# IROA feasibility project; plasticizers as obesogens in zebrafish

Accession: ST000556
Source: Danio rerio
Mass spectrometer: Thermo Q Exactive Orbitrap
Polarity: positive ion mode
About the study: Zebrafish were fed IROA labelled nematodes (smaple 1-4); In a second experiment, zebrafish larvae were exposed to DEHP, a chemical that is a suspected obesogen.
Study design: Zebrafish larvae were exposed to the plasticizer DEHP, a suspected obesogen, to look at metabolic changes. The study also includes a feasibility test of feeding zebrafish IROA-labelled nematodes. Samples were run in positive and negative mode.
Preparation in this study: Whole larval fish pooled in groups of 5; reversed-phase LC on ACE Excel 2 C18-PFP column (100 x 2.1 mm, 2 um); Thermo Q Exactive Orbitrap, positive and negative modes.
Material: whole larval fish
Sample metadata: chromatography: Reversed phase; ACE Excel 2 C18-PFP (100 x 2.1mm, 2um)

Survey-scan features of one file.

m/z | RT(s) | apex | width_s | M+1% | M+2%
239.102 | 391 | 9.7e4 | 2 | 14 | -
112.050 | 391 | 8.7e4 | 2 | - | -
83.536 | 392 | 9.4e4 | 6 | - | -
228.120 | 392 | 4.1e4 | 2 | - | -
220.647 | 392 | 4.9e4 | 2 | 32 | -
99.014 | 392 | 1.3e5 | 97 | - | -
228.133 | 392 | 6.9e4 | 2 | - | -
150.091 | 393 | 5.5e4 | 3 | - | -
241.103 | 393 | 3.7e4 | 2 | - | -
140.107 | 395 | 1.1e5 | 9 | - | -
252.072 | 395 | 3.7e4 | 2 | - | -
207.639 | 396 | 6.3e4 | 2 | 23 | -
70.514 | 396 | 4.1e4 | 16 | - | -
287.076 | 396 | 7.2e4 | 2 | - | -
112.050 | 396 | 7.4e4 | 2 | - | -
271.081 | 396 | 4.8e4 | 1 | - | -
118.030 | 397 | 5.3e4 | 3 | - | -
159.112 | 397 | 1.2e5 | 2 | 6 | -
201.043 | 397 | 1.1e5 | 3 | - | -
220.118 | 397 | 9.6e4 | 2 | - | -
98.536 | 397 | 8.1e4 | 2 | - | -
119.551 | 397 | 6.6e4 | 2 | - | -
110.044 | 397 | 5.6e4 | 2 | - | -
111.060 | 397 | 4.4e4 | 2 | - | -
108.043 | 397 | 4.2e4 | 2 | - | -
139.562 | 397 | 4.0e4 | 2 | - | -
128.556 | 397 | 3.9e4 | 2 | - | -
124.087 | 397 | 1.4e5 | 91 | 9 | -
216.099 | 397 | 6.2e4 | 5 | - | -
228.133 | 397 | 4.6e4 | 2 | - | -
117.048 | 397 | 4.4e4 | 3 | - | -
170.544 | 398 | 1.8e5 | 2 | 13 | -
182.052 | 398 | 1.1e5 | 2 | 18 | -
265.079 | 398 | 9.2e4 | 2 | 12 | -
115.075 | 398 | 8.1e4 | 3 | - | -
243.097 | 398 | 6.7e4 | 2 | - | -
117.055 | 398 | 6.0e4 | 2 | - | -
197.078 | 398 | 4.9e4 | 2 | - | -
83.536 | 398 | 9.0e4 | 8 | - | -
83.037 | 398 | 7.5e4 | 6 | - | -
85.076 | 398 | 1.2e5 | 56 | - | -
205.154 | 398 | 3.9e4 | 2 | - | -
126.044 | 399 | 1.0e5 | 2 | - | -
166.122 | 399 | 8.2e4 | 9 | - | -
212.149 | 399 | 1.6e5 | 2 | 4 | -
279.075 | 399 | 4.9e4 | 2 | - | -
134.045 | 399 | 2.8e5 | 2 | 5 | -
97.514 | 399 | 1.3e5 | 96 | - | -
179.128 | 399 | 6.5e4 | 2 | 23 | -
90.548 | 399 | 7.8e4 | 25 | - | -
222.644 | 400 | 1.2e5 | 2 | 30 | -
232.128 | 400 | 2.6e5 | 2 | - | -
224.110 | 400 | 1.2e5 | 2 | 11 | -
339.192 | 400 | 1.4e5 | 3 | 54 | -
210.062 | 401 | 1.7e5 | 2 | 5 | -
154.026 | 401 | 5.2e4 | 2 | - | -
299.082 | 401 | 5.2e4 | 2 | 28 | -
243.126 | 403 | 9.1e4 | 2 | - | -
250.093 | 403 | 5.0e4 | 2 | - | -
291.083 | 403 | 4.3e4 | 2 | 21 | -
90.503 | 403 | 7.7e4 | 11 | - | -
218.138 | 403 | 5.5e4 | 2 | - | -
77.999 | 403 | 6.1e4 | 4 | - | -
247.167 | 404 | 1.1e5 | 20 | 14 | -
70.514 | 404 | 4.3e4 | 3 | - | -
90.521 | 404 | 8.5e4 | 3 | - | -
128.118 | 404 | 4.8e4 | 51 | - | -
171.065 | 404 | 4.4e4 | 2 | - | -
83.536 | 405 | 1.0e5 | 13 | - | -
189.076 | 405 | 4.9e4 | 3 | - | -
234.123 | 405 | 8.6e4 | 5 | 14 | 10
100.076 | 405 | 4.7e4 | 24 | - | -
112.050 | 405 | 3.9e4 | 2 | - | -
90.055 | 406 | 1.9e5 | 19 | - | -
243.126 | 406 | 1.0e5 | 2 | - | -
152.107 | 407 | 5.9e4 | 2 | - | -
283.086 | 407 | 1.9e5 | 2 | 22 | -
156.966 | 407 | 6.3e4 | 102 | - | -
90.507 | 407 | 3.8e4 | 3 | - | -
111.092 | 407 | 3.7e4 | 56 | - | -
186.149 | 408 | 5.4e4 | 2 | - | -
255.158 | 408 | 4.7e4 | 3 | 23 | -
159.065 | 408 | 7.8e4 | 3 | - | -
90.550 | 409 | 7.1e4 | 3 | - | -
260.159 | 409 | 4.6e4 | 2 | - | -
248.124 | 409 | 2.6e5 | 2 | - | -
240.105 | 409 | 1.1e5 | 2 | 20 | -
180.159 | 409 | 6.0e4 | 2 | - | -
152.128 | 409 | 4.8e4 | 2 | - | -
116.546 | 409 | 3.6e4 | 2 | - | -
189.123 | 409 | 1.1e5 | 2 | - | -
201.073 | 410 | 6.7e4 | 2 | - | -
110.522 | 411 | 7.9e4 | 23 | - | -
90.549 | 411 | 8.8e4 | 21 | - | -
165.112 | 411 | 8.4e4 | 2 | - | -
187.094 | 411 | 6.0e4 | 2 | - | -
170.117 | 411 | 7.2e4 | 2 | - | -
70.514 | 411 | 4.4e4 | 13 | - | -
83.037 | 412 | 8.7e4 | 7 | - | -
211.094 | 412 | 7.9e4 | 3 | - | -
238.057 | 412 | 3.8e4 | 2 | - | -
274.140 | 412 | 2.0e5 | 3 | - | -
296.843 | 412 | 5.9e4 | 2 | 51 | -
266.121 | 413 | 9.9e4 | 3 | - | -
219.711 | 413 | 5.1e4 | 10 | - | -
124.112 | 413 | 1.0e5 | 3 | 10 | -
224.111 | 413 | 1.0e5 | 2 | - | -
180.102 | 413 | 5.1e4 | 2 | - | -
232.128 | 413 | 2.1e5 | 2 | - | -
83.536 | 413 | 9.3e4 | 7 | - | -
90.550 | 413 | 6.2e4 | 2 | - | -
129.055 | 414 | 1.5e5 | 3 | 5 | -
125.031 | 414 | 5.4e4 | 2 | - | -
122.528 | 414 | 5.5e4 | 2 | - | -
210.112 | 415 | 1.3e5 | 9 | - | -
77.999 | 415 | 6.8e4 | 9 | - | -
236.077 | 416 | 2.4e5 | 2 | - | -
572.147 | 416 | 4.3e4 | 2 | 23 | -
83.037 | 416 | 6.6e4 | 1 | - | -
183.099 | 417 | 7.3e4 | 2 | - | -
143.106 | 417 | 5.4e4 | 2 | - | -
260.075 | 417 | 1.5e5 | 2 | 9 | -
168.043 | 417 | 6.6e4 | 2 | - | -
73.532 | 417 | 4.9e4 | 37 | - | -
295.128 | 417 | 8.5e4 | 2 | 16 | -
100.510 | 418 | 1.6e5 | 213 | - | -
83.037 | 418 | 8.2e4 | 3 | - | -
166.086 | 418 | 4.3e4 | 3 | - | -
556.155 | 418 | 4.3e4 | 2 | 24 | -
252.105 | 419 | 5.1e4 | 2 | - | -
260.124 | 419 | 1.0e5 | 2 | - | -
181.072 | 420 | 5.0e4 | 2 | - | -
188.039 | 420 | 2.4e5 | 2 | 17 | -
176.531 | 420 | 1.1e5 | 2 | - | -
224.127 | 420 | 5.7e4 | 2 | - | -
296.097 | 420 | 1.7e5 | 2 | 11 | -
318.079 | 420 | 8.1e4 | 2 | 16 | -
173.129 | 420 | 7.2e4 | 2 | - | -
83.536 | 421 | 8.9e4 | 3 | - | -
70.514 | 421 | 4.2e4 | 5 | - | -
90.521 | 421 | 1.1e5 | 17 | - | -
77.999 | 421 | 6.1e4 | 2 | - | -
168.065 | 421 | 1.0e5 | 2 | - | -
90.549 | 422 | 8.3e4 | 5 | - | -
129.055 | 422 | 1.3e5 | 2 | - | -
111.044 | 422 | 1.2e5 | 2 | 7 | -
122.528 | 422 | 1.1e5 | 2 | - | -
134.036 | 422 | 1.0e5 | 3 | - | -
101.060 | 422 | 6.7e4 | 3 | - | -
147.065 | 422 | 4.1e4 | 2 | - | -
169.047 | 423 | 3.9e4 | 3 | - | -
134.044 | 423 | 2.2e5 | 2 | 4 | -
90.503 | 423 | 9.1e4 | 6 | - | -
178.123 | 423 | 3.1e5 | 7 | 13 | -
83.536 | 423 | 9.5e4 | 2 | - | -
83.037 | 424 | 7.6e4 | 7 | - | -
256.174 | 424 | 2.0e5 | 2 | 11 | -
284.206 | 424 | 8.3e4 | 2 | - | -
139.052 | 424 | 5.3e4 | 2 | - | -
168.102 | 424 | 4.5e4 | 2 | - | -
130.065 | 424 | 4.1e4 | 9 | - | -
91.524 | 425 | 1.1e5 | 65 | - | -
208.133 | 425 | 1.1e5 | 4 | 23 | -
126.039 | 425 | 1.4e5 | 2 | - | -
114.531 | 425 | 8.6e4 | 2 | - | -
123.536 | 425 | 7.2e4 | 2 | - | -
70.514 | 425 | 4.8e4 | 5 | - | -
153.052 | 425 | 3.9e4 | 2 | - | -
135.044 | 425 | 3.8e4 | 2 | - | -
223.107 | 426 | 8.2e4 | 2 | 15 | -
183.099 | 426 | 4.1e4 | 6 | - | -
172.618 | 426 | 4.4e4 | 2 | - | -
90.550 | 426 | 7.8e4 | 3 | - | -
90.506 | 426 | 6.2e4 | 4 | - | -
83.536 | 427 | 8.5e4 | 2 | - | -
83.037 | 428 | 6.1e4 | 3 | - | -
111.522 | 428 | 4.4e4 | 35 | - | -
173.030 | 428 | 7.1e4 | 83 | - | -
185.128 | 428 | 4.9e4 | 2 | - | -
77.999 | 429 | 7.1e4 | 3 | - | -
180.138 | 429 | 4.4e4 | 3 | - | -
229.154 | 429 | 3.8e4 | 3 | - | -
109.022 | 430 | 6.6e4 | 37 | - | -
184.096 | 431 | 2.5e5 | 2 | 11 | -
90.549 | 431 | 9.0e4 | 22 | - | -
123.049 | 431 | 7.2e4 | 1 | - | -
212.206 | 431 | 7.1e4 | 12 | - | -
359.197 | 431 | 4.7e4 | 2 | 37 | -
73.532 | 431 | 5.8e4 | 40 | - | -
141.807 | 431 | 6.5e4 | 11 | - | -
70.514 | 431 | 4.5e4 | 4 | - | -
275.109 | 431 | 4.5e4 | 3 | - | -
83.037 | 433 | 6.6e4 | 5 | - | -
138.091 | 433 | 6.2e4 | 2 | - | -
90.521 | 433 | 1.1e5 | 8 | - | -
83.536 | 434 | 9.3e4 | 15 | - | -
203.091 | 434 | 4.1e4 | 2 | - | -
208.094 | 434 | 3.6e4 | 3 | - | -
181.084 | 434 | 1.4e5 | 2 | 10 | -
141.091 | 434 | 1.1e5 | 3 | - | -
172.618 | 435 | 4.1e4 | 2 | - | -
138.128 | 435 | 1.2e5 | 4 | - | -
201.620 | 435 | 9.7e4 | 2 | - | -
197.612 | 435 | 4.4e4 | 2 | 33 | -
74.060 | 436 | 1.2e5 | 41 | - | -
88.076 | 436 | 1.1e5 | 70 | - | -
102.091 | 437 | 1.1e5 | 3 | - | -
177.113 | 437 | 8.5e4 | 5 | 17 | -
77.999 | 437 | 6.3e4 | 7 | - | -
79.520 | 437 | 5.9e4 | 10 | - | -
353.219 | 437 | 4.7e4 | 4 | 25 | -
83.517 | 437 | 4.7e4 | 36 | - | -
178.123 | 438 | 7.3e4 | 3 | 11 | -
206.102 | 438 | 5.5e4 | 2 | - | -
189.076 | 438 | 4.2e4 | 2 | - | -
171.065 | 438 | 3.8e4 | 4 | - | -
96.526 | 439 | 5.1e4 | 66 | - | -
338.145 | 439 | 5.0e4 | 2 | 31 | -
155.041 | 439 | 3.7e4 | 2 | - | -
77.999 | 439 | 5.8e4 | 1 | - | -
305.156 | 440 | 2.0e5 | 2 | 12 | -
283.174 | 440 | 1.8e5 | 2 | 17 | -
229.154 | 440 | 1.0e5 | 2 | 10 | -
328.233 | 440 | 4.0e4 | 2 | - | -
161.064 | 440 | 6.3e4 | 2 | - | -
223.093 | 440 | 2.1e5 | 2 | 11 | -
209.078 | 440 | 4.4e4 | 3 | - | -
239.067 | 440 | 3.9e4 | 2 | - | -
183.101 | 441 | 7.4e4 | 2 | 13 | -
168.065 | 441 | 4.2e4 | 2 | - | -
246.169 | 441 | 4.5e4 | 2 | - | -
250.144 | 441 | 4.0e4 | 2 | - | -
201.112 | 441 | 3.7e4 | 2 | - | -
83.037 | 441 | 7.1e4 | 8 | - | -
77.999 | 442 | 7.2e4 | 9 | - | -
225.109 | 442 | 8.4e4 | 20 | 11 | -
83.536 | 443 | 8.5e4 | 2 | - | -
139.123 | 443 | 7.6e4 | 2 | - | -
198.120 | 443 | 5.3e4 | 13 | 30 | -
180.051 | 443 | 1.0e5 | 2 | 25 | -
201.620 | 443 | 8.3e4 | 2 | - | -
199.128 | 443 | 5.2e4 | 5 | 38 | -
197.612 | 443 | 4.0e4 | 2 | - | -
380.051 | 444 | 3.0e5 | 2 | 12 | -
167.526 | 444 | 2.2e5 | 2 | 11 | -
196.026 | 444 | 1.8e5 | 2 | 18 | -
197.547 | 444 | 8.9e4 | 2 | 20 | -
190.036 | 444 | 8.7e4 | 2 | - | -
334.054 | 444 | 7.4e4 | 2 | - | -
613.171 | 444 | 5.9e4 | 1 | - | -
219.075 | 444 | 5.6e4 | 2 | - | -
591.191 | 444 | 5.3e4 | 2 | - | -
341.155 | 444 | 5.3e4 | 2 | - | -
167.034 | 444 | 4.7e4 | 2 | - | -
108.518 | 444 | 4.3e4 | 3 | - | -
218.066 | 444 | 4.0e4 | 2 | - | -
340.062 | 444 | 3.8e4 | 2 | - | -
194.067 | 444 | 3.8e4 | 2 | - | -
108.536 | 444 | 6.0e4 | 2 | - | -
302.194 | 444 | 1.1e5 | 2 | 17 | -
90.507 | 444 | 5.3e4 | 4 | - | -
222.148 | 445 | 1.0e5 | 2 | 14 | -
89.507 | 446 | 1.8e5 | 71 | - | -
83.037 | 446 | 6.5e4 | 4 | - | -
103.032 | 446 | 5.8e4 | 45 | - | -
70.514 | 446 | 5.6e4 | 20 | - | -
123.049 | 446 | 4.6e4 | 1 | - | -
97.534 | 446 | 4.2e4 | 14 | - | -
83.536 | 447 | 8.6e4 | 5 | - | -
113.096 | 447 | 4.4e4 | 3 | - | -
314.179 | 447 | 4.6e4 | 2 | - | -
218.984 | 448 | 4.9e4 | 82 | - | -
102.532 | 448 | 1.1e5 | 49 | - | -
90.503 | 448 | 9.0e4 | 12 | - | -
102.006 | 448 | 4.4e4 | 12 | - | -
130.509 | 449 | 4.0e4 | 59 | - | -
82.022 | 449 | 1.4e5 | 56 | - | -
223.107 | 449 | 1.2e5 | 2 | 12 | -
244.128 | 449 | 5.1e4 | 2 | - | -
299.146 | 450 | 4.8e4 | 2 | - | -
136.112 | 450 | 5.2e4 | 3 | - | -
170.081 | 451 | 6.6e4 | 2 | - | -
197.078 | 451 | 1.1e5 | 3 | - | -
99.044 | 451 | 6.0e4 | 2 | - | -
157.086 | 451 | 5.0e4 | 4 | - | -
83.536 | 452 | 9.2e4 | 3 | - | -
125.059 | 452 | 5.9e4 | 3 | - | -
239.125 | 452 | 5.2e4 | 2 | - | -
361.232 | 452 | 4.6e4 | 2 | 32 | -
349.183 | 452 | 1.0e5 | 2 | 18 | -
327.200 | 452 | 9.9e4 | 2 | 17 | -
159.065 | 452 | 6.5e4 | 2 | - | -
171.065 | 453 | 1.0e5 | 2 | - | -
186.019 | 453 | 5.4e4 | 15 | - | -
244.128 | 453 | 1.5e5 | 3 | - | -
236.110 | 453 | 7.6e4 | 2 | - | -
150.120 | 453 | 7.5e4 | 8 | - | -
132.102 | 453 | 4.0e4 | 2 | - | -
228.133 | 453 | 2.3e5 | 2 | - | -
220.116 | 453 | 1.1e5 | 2 | 17 | -
138.122 | 453 | 8.9e4 | 2 | - | -
90.506 | 453 | 6.0e4 | 4 | - | -
116.107 | 453 | 5.5e4 | 3 | - | -
313.162 | 454 | 5.2e4 | 2 | - | -
142.164 | 454 | 3.7e4 | 2 | - | -
166.144 | 454 | 8.7e4 | 9 | - | -
151.086 | 454 | 5.2e4 | 2 | - | -
196.037 | 454 | 8.9e4 | 2 | - | -
187.032 | 454 | 5.8e4 | 2 | - | -
207.545 | 454 | 5.1e4 | 2 | - | -
316.065 | 454 | 5.0e4 | 2 | - | -
215.125 | 455 | 8.7e4 | 4 | - | -
123.554 | 455 | 6.4e4 | 10 | - | -
194.175 | 455 | 1.3e5 | 10 | - | -
91.524 | 455 | 1.1e5 | 17 | - | -
77.999 | 455 | 5.7e4 | 10 | - | -
70.514 | 455 | 5.4e4 | 8 | - | -
89.507 | 455 | 1.9e5 | 9 | - | -
117.091 | 455 | 1.1e5 | 9 | - | -
230.150 | 455 | 5.7e4 | 2 | - | -
243.182 | 455 | 5.0e4 | 4 | 45 | -
73.065 | 456 | 1.2e5 | 12 | - | -
131.106 | 456 | 1.3e5 | 9 | - | -
209.078 | 456 | 1.9e5 | 2 | 10 | -
204.122 | 456 | 9.5e4 | 2 | - | -
154.052 | 456 | 5.2e4 | 2 | - | -
155.090 | 456 | 4.5e4 | 2 | - | -
187.097 | 456 | 4.3e4 | 3 | - | -
109.065 | 457 | 4.4e4 | 2 | - | -
90.506 | 457 | 6.9e4 | 6 | - | -
152.947 | 457 | 5.7e4 | 14 | - | -
171.065 | 457 | 5.0e4 | 2 | - | -
102.061 | 458 | 5.0e4 | 15 | - | -
264.141 | 458 | 6.4e4 | 2 | - | -
195.099 | 458 | 5.4e4 | 2 | - | -
257.147 | 458 | 5.7e4 | 1 | - | -
313.162 | 458 | 1.6e5 | 2 | 15 | -
100.533 | 458 | 4.0e4 | 4 | - | -
99.557 | 458 | 3.7e4 | 3 | - | -
163.115 | 458 | 4.0e4 | 2 | - | -
395.410 | 459 | 1.0e5 | 62 | - | -
195.993 | 459 | 5.9e4 | 109 | - | -
111.522 | 459 | 5.7e4 | 18 | - | -
117.066 | 459 | 5.5e4 | 2 | - | -
76.030 | 459 | 2.2e5 | 1 | - | -
108.536 | 459 | 2.1e5 | 3 | - | -
227.080 | 459 | 1.3e5 | 2 | - | -
133.084 | 459 | 6.9e4 | 2 | - | -
216.470 | 459 | 6.6e4 | 1 | - | -
153.054 | 459 | 2.8e5 | 2 | - | -
117.056 | 459 | 1.8e5 | 2 | - | -
75.030 | 459 | 1.5e5 | 1 | - | -
146.091 | 459 | 1.5e5 | 2 | - | -
152.098 | 459 | 8.6e4 | 2 | - | -
140.107 | 459 | 8.1e4 | 2 | - | -
91.542 | 459 | 7.1e4 | 1 | - | -
252.078 | 459 | 6.3e4 | 3 | - | -
173.079 | 459 | 6.1e4 | 2 | - | -
253.084 | 459 | 5.2e4 | 2 | - | -
246.073 | 459 | 2.9e5 | 2 | - | -
119.071 | 459 | 2.8e5 | 2 | - | -
197.101 | 459 | 2.0e5 | 2 | - | -
147.099 | 459 | 1.8e5 | 2 | - | -
422.237 | 459 | 1.5e5 | 1 | - | -
260.098 | 459 | 1.4e5 | 2 | - | -
445.223 | 459 | 1.3e5 | 2 | - | -
211.117 | 459 | 1.2e5 | 2 | - | -
224.111 | 459 | 1.2e5 | 2 | - | -
235.106 | 459 | 1.1e5 | 1 | - | -
168.121 | 459 | 9.8e4 | 2 | - | -
229.091 | 459 | 9.7e4 | 2 | - | -
358.205 | 459 | 9.6e4 | 1 | - | -
144.048 | 459 | 9.4e4 | 2 | - | -
461.188 | 459 | 7.6e4 | 2 | - | -
193.143 | 459 | 7.4e4 | 5 | - | -
300.086 | 459 | 3.1e5 | 3 | - | -
153.106 | 459 | 2.5e5 | 2 | - | -
163.095 | 459 | 2.5e5 | 2 | - | -
148.057 | 459 | 2.4e5 | 2 | - | -
430.259 | 459 | 2.2e5 | 2 | - | -
181.096 | 459 | 1.9e5 | 2 | - | -
200.104 | 459 | 1.9e5 | 2 | - | -
292.067 | 459 | 1.7e5 | 2 | - | -
453.241 | 459 | 1.4e5 | 2 | - | -
164.561 | 459 | 1.2e5 | 1 | - | -
138.091 | 459 | 1.2e5 | 2 | - | -
83.536 | 459 | 9.1e4 | 4 | - | -
248.123 | 459 | 8.6e4 | 2 | - | -
363.162 | 459 | 7.8e4 | 1 | - | -
232.130 | 460 | 2.2e5 | 2 | - | -
227.129 | 460 | 1.6e5 | 1 | - | -
124.084 | 460 | 1.5e5 | 2 | - | -
268.127 | 460 | 9.9e4 | 1 | - | -
79.520 | 460 | 8.1e4 | 32 | - | -
84.057 | 460 | 6.1e4 | 2 | - | -
89.507 | 460 | 2.5e5 | 16 | - | -
154.087 | 460 | 7.5e4 | 1 | - | -
185.121 | 460 | 6.7e4 | 2 | - | -
74.060 | 460 | 2.4e5 | 28 | - | -
168.571 | 460 | 2.0e5 | 2 | - | -
